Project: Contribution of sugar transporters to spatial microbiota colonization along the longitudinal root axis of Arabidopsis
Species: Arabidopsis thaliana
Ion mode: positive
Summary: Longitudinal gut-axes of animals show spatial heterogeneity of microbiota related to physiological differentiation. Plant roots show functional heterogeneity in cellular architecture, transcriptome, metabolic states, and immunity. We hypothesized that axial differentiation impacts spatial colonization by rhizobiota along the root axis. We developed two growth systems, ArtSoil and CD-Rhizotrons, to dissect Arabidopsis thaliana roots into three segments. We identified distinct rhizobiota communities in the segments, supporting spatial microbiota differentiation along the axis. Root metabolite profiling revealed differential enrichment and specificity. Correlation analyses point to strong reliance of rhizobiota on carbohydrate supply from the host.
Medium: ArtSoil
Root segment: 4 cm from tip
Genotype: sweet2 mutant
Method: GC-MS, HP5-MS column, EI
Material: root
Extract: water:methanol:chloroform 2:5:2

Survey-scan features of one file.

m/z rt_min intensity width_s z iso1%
243.1 13.04 5.7e3 2 1 25
260.1 13.04 3.3e3 2 - -
155.0 13.04 2.6e3 2 - -
66.9 13.04 2.1e3 8 - -
231.0 13.04 1.7e3 2 - -
261.0 13.04 1.4e3 2 - -
242.2 13.06 9.8e3 2 - -
70.1 13.06 3.8e3 3 - -
157.0 13.06 2.6e3 4 - -
330.1 13.07 1.2e3 2 - -
221.1 13.07 7.7e3 2 1 23
208.0 13.07 1.5e3 3 - -
369.0 13.07 1.5e3 2 - -
340.9 13.07 1.4e3 2 1 34
295.1 13.08 3.3e3 2 1 32
281.0 13.08 2.6e3 2 - -
319.0 13.08 1.1e3 2 1 33
158.9 13.11 1.3e3 2 - -
212.1 13.13 1.5e3 6 - -
197.1 13.13 3.7e3 3 1 22
285.2 13.17 1.2e3 2 - -
416.2 13.18 1.4e3 2 1 40
160.0 13.19 1.1e3 2 - -
430.2 13.20 1.5e3 2 - -
66.9 13.20 1.4e3 2 - -
299.0 13.23 1.8e3 2 1 26
304.1 13.25 3.1e3 2 - -
135.0 13.25 2.5e3 3 - -
130.0 13.25 9.3e3 2 - -
216.1 13.25 8.4e3 1 - -
188.1 13.25 4.5e3 2 - -
113.0 13.25 3.9e3 2 - -
115.0 13.25 3.7e3 3 - -
100.0 13.25 3.7e3 3 - -
345.1 13.25 3.1e3 2 - -
211.1 13.25 3.0e3 1 - -
329.1 13.25 2.5e3 1 - -
145.1 13.25 2.3e3 2 - -
202.1 13.25 2.3e3 2 - -
231.0 13.25 2.0e3 2 - -
114.0 13.25 1.8e3 2 - -
200.0 13.25 1.7e3 2 - -
419.2 13.25 1.7e3 2 - -
214.0 13.25 1.5e3 2 - -
255.0 13.25 1.5e3 2 - -
170.0 13.25 1.4e3 2 - -
81.0 13.25 1.3e3 3 - -
331.1 13.25 1.2e3 2 - -
215.0 13.25 1.2e3 2 - -
246.0 13.25 1.2e3 2 - -
151.0 13.25 1.2e3 3 - -
157.0 13.26 1.0e4 2 - -
190.0 13.26 9.5e3 2 - -
101.0 13.26 7.4e3 2 - -
221.1 13.26 6.0e3 2 1 25
72.1 13.26 5.3e3 3 - -
116.0 13.26 5.1e3 2 - -
306.1 13.26 4.9e3 2 - -
132.0 13.26 4.4e3 3 - -
175.0 13.26 4.4e3 3 1 22
305.1 13.26 4.3e3 2 - -
89.0 13.26 4.0e3 2 - -
344.2 13.26 3.6e3 1 - -
230.1 13.26 3.5e3 2 - -
139.0 13.26 3.2e3 1 - -
163.0 13.26 2.5e3 2 - -
172.0 13.26 2.4e3 3 - -
177.0 13.26 2.3e3 2 1 21
158.0 13.26 2.3e3 2 - -
161.0 13.26 2.2e3 2 - -
301.1 13.26 2.0e3 1 - -
159.0 13.26 1.8e3 2 - -
88.0 13.26 1.5e3 2 - -
347.1 13.26 1.4e3 1 - -
271.1 13.26 1.4e3 2 - -
201.0 13.26 1.3e3 2 - -
140.0 13.26 1.2e3 2 - -
232.0 13.26 1.2e3 2 - -
434.2 13.26 1.1e3 2 - -
146.1 13.26 7.0e3 2 - -
291.1 13.26 4.8e3 2 - -
422.2 13.26 4.6e3 2 1 45
143.0 13.26 3.4e3 2 - -
154.0 13.26 2.4e3 2 - -
395.2 13.26 2.1e3 2 1 36
292.1 13.26 1.8e3 2 - -
160.0 13.26 1.8e3 3 - -
142.0 13.26 1.7e3 2 - -
99.0 13.26 1.7e3 4 - -
346.2 13.26 1.6e3 1 - -
112.0 13.26 1.5e3 2 - -
330.0 13.26 1.3e3 1 - -
293.0 13.26 1.2e3 2 - -
173.0 13.26 1.2e3 2 - -
89.9 13.26 1.1e3 4 - -
171.0 13.26 6.3e3 2 - -
102.0 13.26 3.2e3 2 - -
153.0 13.26 1.3e3 2 - -
144.0 13.26 1.2e3 2 - -
66.9 13.27 1.9e3 4 - -
